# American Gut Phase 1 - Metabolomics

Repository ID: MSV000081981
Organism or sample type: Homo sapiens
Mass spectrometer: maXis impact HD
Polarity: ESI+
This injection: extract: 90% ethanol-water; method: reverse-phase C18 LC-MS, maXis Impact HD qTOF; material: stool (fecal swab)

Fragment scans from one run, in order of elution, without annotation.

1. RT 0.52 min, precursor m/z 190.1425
82.0582 9
100.0729 9
105.9489 7
113.0232 7
114.9556 6
116.0598 5
130.0458 7
133.9595 8
147.1097 11
154.1210 17
163.0316 10
163.0692 5
164.0750 7
167.9790 13
169.9572 7
172.1362 15
172.2192 5
190.1413 100

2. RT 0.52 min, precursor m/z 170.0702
89.0597 18
106.0247 6
113.0364 15
138.1052 8
145.0186 7
146.9933 9
147.0312 10
148.0576 23
152.1004 13
153.0968 8
170.0709 100

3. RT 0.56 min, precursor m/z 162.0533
100.0770 6
102.0545 10
113.9991 10
116.0494 18
117.0700 6
132.9569 7
134.0601 11
136.0717 11
144.0422 5
150.0493 6
155.0193 9
162.0555 100

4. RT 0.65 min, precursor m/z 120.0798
77.9334 5
78.9863 5
93.0680 4
95.0479 5
103.0558 10
105.0427 6
120.0804 100

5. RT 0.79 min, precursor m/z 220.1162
90.0534 41
95.0510 5
118.0387 6
124.0693 7
132.0961 6
174.0931 4
184.0981 16
191.0248 5
196.9447 10
202.0778 7
202.1064 23
218.1066 6
220.1164 100

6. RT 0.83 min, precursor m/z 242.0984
86.0602 5
98.9791 7
112.0391 12
125.0272 9
154.9033 10
163.0283 7
169.9826 9
177.9778 7
195.0369 8
225.1097 9
229.0501 10
242.0976 100

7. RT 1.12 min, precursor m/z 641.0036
132.9334 17
144.0734 30
206.9747 18
227.8984 24
356.1415 23
364.9916 16
408.9867 18
410.7545 20
469.5641 19
482.6863 23
484.9406 17
487.7732 17
523.0071 21
540.3649 17
549.8156 21
573.4011 18
575.0436 21
585.7087 15
602.0128 26
612.8631 20
622.0276 23
641.0075 100

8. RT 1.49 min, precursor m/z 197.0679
134.0911 8
138.0245 6
138.9626 7
140.0465 33
161.0690 5
179.1005 7
182.0455 4
197.0645 100

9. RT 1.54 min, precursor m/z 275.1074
109.0316 10
127.0549 8
176.1042 6
231.0821 7
259.1130 12
260.1597 5
264.0070 12
275.1080 100

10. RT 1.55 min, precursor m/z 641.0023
156.0816 29
158.9730 26
250.8616 35
298.8248 45
299.8236 37
304.9907 34
309.9622 25
353.9722 55
359.9611 45
393.9943 48
497.0489 49
548.8074 32
575.0316 28
602.0216 40
622.0137 31
641.0078 100

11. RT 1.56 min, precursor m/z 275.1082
98.0669 5
113.0560 5
124.0288 6
127.0500 6
181.0834 3
231.0730 12
250.9385 6
252.9204 4
273.1862 4
275.1066 100

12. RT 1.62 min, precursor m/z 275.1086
131.0647 5
141.0661 3
155.0876 2
163.0486 4
186.9393 3
198.9252 3
246.9460 4
251.9266 5
254.9907 4
257.9657 3
259.1182 3
264.0114 3
275.1075 100

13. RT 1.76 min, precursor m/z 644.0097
237.0787 5
265.9368 7
330.9225 7
337.9187 6
345.1133 6
353.1223 5
362.9837 5
393.0373 5
407.1002 5
417.9695 5
453.9070 6
477.9925 7
478.9003 6
499.9945 5
537.9618 5
543.0837 5
566.9515 5
601.8624 5
602.0224 11
637.9720 5
641.0102 19
644.0103 100

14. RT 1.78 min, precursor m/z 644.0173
198.0765 9
209.0298 6
237.1054 9
244.1103 7
251.0813 7
252.0761 7
256.9661 9
279.1816 6
313.9348 9
349.8949 13
349.9863 7
362.8776 6
388.1226 9
393.9639 8
395.9952 7
499.9872 7
513.9805 12
558.0238 6
611.0768 7
641.0131 12
641.2480 8
644.0114 100

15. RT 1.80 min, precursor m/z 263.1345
261.1300 100
263.1342 29

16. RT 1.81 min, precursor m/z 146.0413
74.9552 19
99.0837 14
102.9715 16
121.9640 12
126.0406 17
127.0750 9
128.0702 11
128.9527 8
130.0860 18
134.9718 10
142.0382 14
146.0399 100

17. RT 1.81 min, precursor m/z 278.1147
87.0441 7
150.0723 10
209.0500 5
214.0791 6
217.1071 5
230.0724 5
233.0508 6
255.8738 6
259.0044 6
259.1094 18
275.1060 18
276.1176 100

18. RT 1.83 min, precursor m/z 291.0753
82.9817 14
115.0057 15
133.0134 14
136.0747 34
137.0598 16
153.0387 19
169.0380 15
178.0463 18
187.0900 14
196.0562 11
221.0591 40
231.0612 12
232.0971 11
233.0362 15
251.0761 15
260.8963 15
264.0961 23
265.0965 15
271.1042 12
281.9092 15
289.0867 100

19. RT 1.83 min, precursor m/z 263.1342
169.0560 2
261.1295 100
263.1351 31

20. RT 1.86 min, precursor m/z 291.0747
97.0299 8
103.0417 9
146.0985 7
151.0235 10
167.0732 7
189.0460 7
194.9788 9
207.0604 9
218.9002 7
221.0700 7
228.0884 7
231.0746 7
231.1187 9
233.0709 9
243.1428 8
252.9191 8
256.1387 8
266.9191 7
275.0874 7
284.9240 9
289.0881 100
291.0748 50

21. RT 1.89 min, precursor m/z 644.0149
138.0593 11
233.9724 6
245.9353 6
266.9794 6
314.9871 12
321.0307 6
351.9692 7
401.0254 7
410.9919 8
467.8853 6
479.9872 7
502.1087 10
517.9915 6
520.0113 6
548.6756 6
553.1311 9
583.0145 6
602.0549 7
603.0392 9
624.1904 8
640.9986 10
644.0058 100

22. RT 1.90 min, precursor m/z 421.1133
99.9842 7
143.0037 8
150.0891 6
163.9924 8
180.8929 7
190.9612 6
219.0532 6
237.0815 9
273.0633 11
295.8831 6
309.0150 7
311.1722 7
312.1147 6
371.1997 7
373.0455 8
375.1055 9
388.9893 8
401.1882 7
418.1855 6
419.0960 8
419.2049 9
421.1114 100

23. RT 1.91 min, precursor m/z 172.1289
84.9599 22
87.0436 6
88.0154 7
95.0843 6
111.0816 9
125.0955 8
127.0384 7
130.0047 15
130.0903 13
131.9298 6
132.0868 5
135.0784 7
137.1025 9
138.0963 6
141.0255 6
147.9913 10
150.0140 13
154.1203 42
162.0051 7
172.1315 100

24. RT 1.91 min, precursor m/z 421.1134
131.0031 8
174.2055 6
180.1024 7
206.0105 5
209.0460 6
218.9442 5
226.0159 5
229.0720 6
235.1267 9
240.0874 5
317.9831 5
321.0608 15
331.2116 5
334.1596 6
336.0396 5
357.0003 5
358.9445 6
381.0737 7
391.9804 5
401.1325 7
404.1039 8
421.1080 100

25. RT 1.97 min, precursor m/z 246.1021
155.1158 24
156.0798 26
201.9333 15
215.1043 19
216.1432 11
223.0187 18
226.1738 21
243.9769 21
246.1023 100

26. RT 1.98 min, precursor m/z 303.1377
116.0686 8
134.0878 12
140.1075 6
149.0824 10
171.0791 7
202.0440 7
215.1357 6
228.0907 8
230.1344 7
239.9720 8
240.8232 8
247.1174 7
249.8887 7
256.8782 6
260.9075 7
269.0425 6
275.0643 12
281.0476 7
284.0894 7
284.1938 8
298.0354 8
303.1404 100

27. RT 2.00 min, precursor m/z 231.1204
125.0577 7
157.9704 6
165.9488 10
173.0072 5
184.1124 5
185.0565 9
186.0474 6
202.9957 5
205.0672 5
212.1213 5
213.0821 10
216.1608 6
222.1027 8
224.1259 10
231.1186 100

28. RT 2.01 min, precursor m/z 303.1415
119.9635 6
149.0715 6
151.1008 7
157.1000 5
158.1164 5
174.9847 9
199.1470 7
209.0732 7
219.0025 7
227.0623 6
231.0749 5
237.0252 6
238.0242 11
246.1058 5
274.8938 5
286.1309 5
286.9986 7
287.1065 7
294.1004 7
297.0304 8
301.1395 8
303.1400 100

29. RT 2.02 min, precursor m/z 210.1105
87.0796 4
93.0679 4
96.0426 3
97.0748 5
103.0728 7
108.0773 4
112.0879 3
134.9945 4
145.0669 5
147.0882 5
156.0726 3
163.9411 4
165.1068 5
177.0746 6
186.0392 7
186.9975 5
193.1301 5
210.1108 100

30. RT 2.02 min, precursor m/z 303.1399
120.0720 7
126.0871 11
130.0611 9
143.0013 6
176.1107 10
180.9641 6
200.0679 6
209.1140 5
217.1068 8
226.0753 9
237.0101 6
243.1073 7
252.0986 9
255.1724 7
268.0082 5
273.0980 17
275.0939 7
279.0176 7
285.1498 6
301.1400 7
301.2025 6
303.1402 100

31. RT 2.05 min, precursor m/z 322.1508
109.1014 2
117.0690 3
176.1053 3
183.0893 3
188.0153 3
207.0671 4
207.1057 5
234.0052 3
242.0183 6
245.0041 2
249.1201 3
281.0036 3
287.9450 2
295.0954 4
298.9824 3
301.1782 3
303.1400 100
304.1421 10
305.1479 3
320.1420 6
320.1649 5
322.1555 35

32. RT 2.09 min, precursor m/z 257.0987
140.0689 13
151.0932 6
171.0075 13
177.0173 4
178.0542 5
189.0461 7
191.0644 4
194.9471 4
196.0912 11
199.1467 6
200.9189 4
204.0517 6
210.0976 5
212.0335 4
222.1655 6
233.0211 5
238.1083 4
239.1573 7
240.0820 4
240.1494 5
255.1331 4
257.0991 100

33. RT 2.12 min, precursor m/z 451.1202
142.9348 17
187.0728 8
194.0434 6
195.0602 5
203.0889 6
223.0731 6
226.1096 5
245.9387 6
249.0772 6
258.1545 6
275.1054 9
307.1046 5
331.1696 12
352.0417 5
371.1622 6
374.8994 5
413.1240 6
433.1264 6
448.0829 6
449.1407 5
449.1924 9
451.1212 100

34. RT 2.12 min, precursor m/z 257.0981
83.0500 10
84.9598 8
135.1179 13
138.0353 6
140.0689 16
149.0835 7
154.0364 10
154.0871 8
160.0023 7
160.0542 10
189.0384 9
192.9773 11
193.0458 11
194.1185 10
209.9885 8
211.0074 11
230.2461 9
233.0112 7
239.0362 6
239.1484 12
246.0748 12
257.0982 100

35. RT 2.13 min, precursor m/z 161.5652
100.9887 6
113.0324 7
117.0414 8
119.0001 5
119.0738 4
125.0362 9
126.0431 60
135.0483 36
137.0121 16
139.0502 100
140.0498 14
145.0155 16
147.0542 7
148.0560 54
152.0585 6
160.0271 6

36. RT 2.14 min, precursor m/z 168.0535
84.9581 13
102.9722 8
114.9658 7
121.0751 6
124.0437 6
125.0785 7
126.0446 7
133.0157 7
135.0479 14
138.0297 8
139.0519 9
140.0921 6
146.0393 9
147.0348 7
148.0575 13
148.9478 5
151.0110 5
160.0577 6
168.0541 100

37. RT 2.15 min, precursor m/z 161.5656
80.1097 9
100.1263 5
113.0349 12
119.0002 22
122.0420 8
126.0430 57
135.0478 19
139.0502 100
139.9833 7
141.0532 8
145.0173 9
148.0563 72
149.0563 7
150.0528 9

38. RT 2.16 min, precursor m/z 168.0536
84.9581 3
110.0331 2
120.9771 1
125.0553 1
125.9840 1
126.0416 6
132.9800 1
135.0483 5
136.0508 1
139.0517 6
142.0406 1
145.0593 1
146.0377 2
147.0341 2
148.0549 6
149.0518 1
151.1015 2
152.0257 1
155.0479 3
160.9877 1
163.0270 2
168.0538 100

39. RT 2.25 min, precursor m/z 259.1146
117.0687 10
133.0879 3
136.0702 6
148.9847 5
150.0910 8
158.1174 5
159.0924 7
180.0923 7
187.0265 3
213.0591 5
218.0997 4
221.0290 5
229.9113 7
235.9406 5
241.0651 7
243.0862 5
248.0556 5
259.1132 100

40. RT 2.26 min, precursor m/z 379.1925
87.0446 3
131.1019 4
158.1169 3
186.1143 3
213.0861 3
214.9073 4
223.0883 9
230.0991 5
238.1539 3
264.1235 4
266.0852 3
283.1667 3
293.0204 5
303.1450 6
304.1421 4
356.2216 3
361.1387 7
363.1771 4
377.0866 4
377.1426 15
377.1823 12
379.1972 100

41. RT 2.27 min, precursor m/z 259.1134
114.1250 7
118.9416 5
158.1218 4
168.1225 6
180.0887 5
180.1144 6
182.0744 6
182.2121 3
186.9321 5
195.0642 5
196.0423 5
198.0265 4
205.0816 7
213.0669 7
217.0631 4
223.1016 5
240.1143 5
252.9366 8
254.9577 6
259.1126 100

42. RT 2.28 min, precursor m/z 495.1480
151.0293 2
168.0933 2
180.0948 3
243.1086 4
258.1668 2
268.1233 2
311.7413 4
322.1468 2
331.1795 2
332.9348 4
363.0873 2
375.1986 20
376.1989 3
398.0970 3
400.1145 3
451.2222 4
457.2395 3
475.0419 2
493.1122 3
493.1633 6
493.2332 12
495.1458 100

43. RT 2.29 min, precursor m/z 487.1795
147.0714 9
158.1143 10
180.0723 8
218.9488 9
233.0610 8
267.1087 12
273.1808 7
288.0972 8
303.1109 9
322.1246 7
393.2082 100
394.2089 19
409.1770 28
410.1732 11
423.2181 16
424.2119 9
432.8265 8
448.4454 9
457.5572 11
467.1643 11
467.2706 10
487.1764 54

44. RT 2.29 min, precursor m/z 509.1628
143.0294 3
144.0347 4
145.0496 8
193.0093 3
198.8597 5
233.0674 3
293.0352 4
317.8002 3
329.1581 4
353.1167 3
375.1491 4
415.8782 3
427.0597 4
429.1671 8
430.1813 5
441.0600 3
492.9484 4
498.0107 3
507.1512 4
507.1875 5
507.2882 7
509.1638 100

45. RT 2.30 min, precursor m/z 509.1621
117.0664 5
158.1223 5
164.0717 5
176.0513 5
208.0764 4
258.1727 4
265.1113 6
309.1376 5
311.1226 5
329.2034 6
334.0355 6
359.1222 6
371.1622 6
387.1323 8
401.1961 5
429.1616 5
447.2574 5
460.2226 5
489.7721 5
491.8683 5
507.1588 9
509.1639 100

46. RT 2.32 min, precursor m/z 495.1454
98.9842 4
104.0713 3
167.0260 5
177.0825 4
180.1179 5
183.0759 6
231.1316 4
298.1523 5
305.6759 3
318.0794 4
371.1728 4
414.1650 4
429.4683 4
431.9738 3
443.2661 4
452.1820 3
461.0142 4
488.1709 4
493.1318 4
493.1694 3
493.2227 8
495.1476 100

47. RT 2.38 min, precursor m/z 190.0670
100.9941 1
116.9630 2
118.9970 2
121.9606 2
126.0440 3
127.0479 2
132.9769 2
133.0184 2
134.0568 1
135.0491 2
139.0521 6
146.0583 8
148.0545 12
151.0274 2
152.0582 4
157.0455 2
158.0780 2
161.0645 53
162.0643 3
168.0574 6
173.0582 2
190.0676 100

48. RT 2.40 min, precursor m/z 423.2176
88.0445 3
103.0217 5
134.9754 3
214.0810 4
222.1254 4
289.9935 5
303.1010 5
322.1595 3
327.2062 3
333.8035 5
334.0654 3
341.0275 3
343.1239 3
347.1653 5
351.1277 3
372.3086 4
383.0155 4
399.6939 4
405.1736 16
421.1234 6
421.1660 12
423.2179 100

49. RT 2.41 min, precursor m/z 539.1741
133.0597 2
142.9417 2
189.1067 2
195.0596 2
210.0809 2
215.1421 2
243.1829 2
283.1182 3
289.1584 2
317.0642 2
401.0566 3
419.2195 6
420.2265 2
423.2526 2
437.2318 3
458.2515 3
467.1982 3
468.2219 2
488.7000 2
510.2964 2
537.1774 2
539.1757 100

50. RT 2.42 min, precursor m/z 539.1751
171.0723 2
171.1004 2
174.9688 4
194.0805 2
200.9850 2
233.0649 2
240.0597 2
295.0724 2
331.1163 2
333.1612 2
419.2250 14
420.2331 2
431.0357 2
437.2399 5
439.2355 3
450.9211 2
453.9566 2
536.2847 2
537.1548 5
537.2365 5
537.2865 2
539.1738 100

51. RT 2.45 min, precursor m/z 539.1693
89.0609 4
140.1002 6
166.9776 5
168.0005 4
195.0550 3
208.9520 4
223.0680 6
250.1575 3
289.1114 3
339.1033 4
349.1735 4
353.1282 4
373.1831 5
419.2354 5
437.2375 7
439.2533 4
455.5593 4
513.8688 5
523.2479 6
537.1988 11
537.2605 6
539.1762 100

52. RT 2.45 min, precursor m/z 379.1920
124.0757 10
126.1020 7
137.0538 10
169.1183 6
185.0921 7
199.0058 8
207.1138 7
208.0751 6
221.0315 6
227.1955 6
230.0130 10
233.1284 8
236.0061 7
236.1243 7
255.0197 9
262.1332 6
286.1454 9
340.0266 6
347.1686 7
356.9924 9
361.1503 10
379.1928 100

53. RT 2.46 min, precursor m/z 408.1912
110.9883 3
157.0984 4
166.0987 3
193.1206 4
198.0919 3
236.9094 4
261.1339 4
298.0319 4
304.3601 4
305.1502 5
306.1660 4
354.0508 4
358.0983 3
363.1548 14
364.1639 5
387.0153 4
389.1631 4
390.2391 5
393.1703 3
402.1537 3
406.2066 5
408.1901 100

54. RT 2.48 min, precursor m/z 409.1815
145.0147 1
155.0751 1
181.0390 1
205.0891 1
301.1389 1
310.1763 1
363.1586 1
407.0673 1
407.1894 40
409.1825 100

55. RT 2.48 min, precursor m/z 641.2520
89.0591 15
133.0847 23
156.0102 10
177.1105 10
221.1369 2
271.0310 12
272.0307 2
283.1739 2
327.2007 3
371.2268 100
372.2305 19
373.2314 3

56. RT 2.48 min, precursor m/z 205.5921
113.0337 3
126.0371 5
139.0513 17
140.0547 3
141.0484 3
143.0016 3
145.0146 15
148.0572 24
150.0259 4
161.0637 86
162.0691 4
163.0252 21
181.0146 3
181.0380 21
183.0781 100
184.0785 6
189.0440 17
194.0222 3
203.8112 3

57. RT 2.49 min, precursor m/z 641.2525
89.0592 16
133.0849 22
156.0103 9
177.1112 11
221.1368 3
271.0312 13
371.2267 100
372.2299 20
373.2310 4

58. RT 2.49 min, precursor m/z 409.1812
349.1812 12
407.1877 100
409.1831 46

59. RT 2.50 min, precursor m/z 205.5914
117.0393 5
126.0440 5
139.0499 31
145.0177 11
148.0571 9
152.0624 4
161.0645 75
163.0267 24
171.0331 5
181.0372 17
182.0785 5
183.0771 100
189.0418 20

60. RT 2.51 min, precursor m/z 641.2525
89.0594 11
133.0853 20
156.0100 10
177.1110 9
221.1345 3
271.0317 11
371.2267 100
372.2311 13
373.2342 3
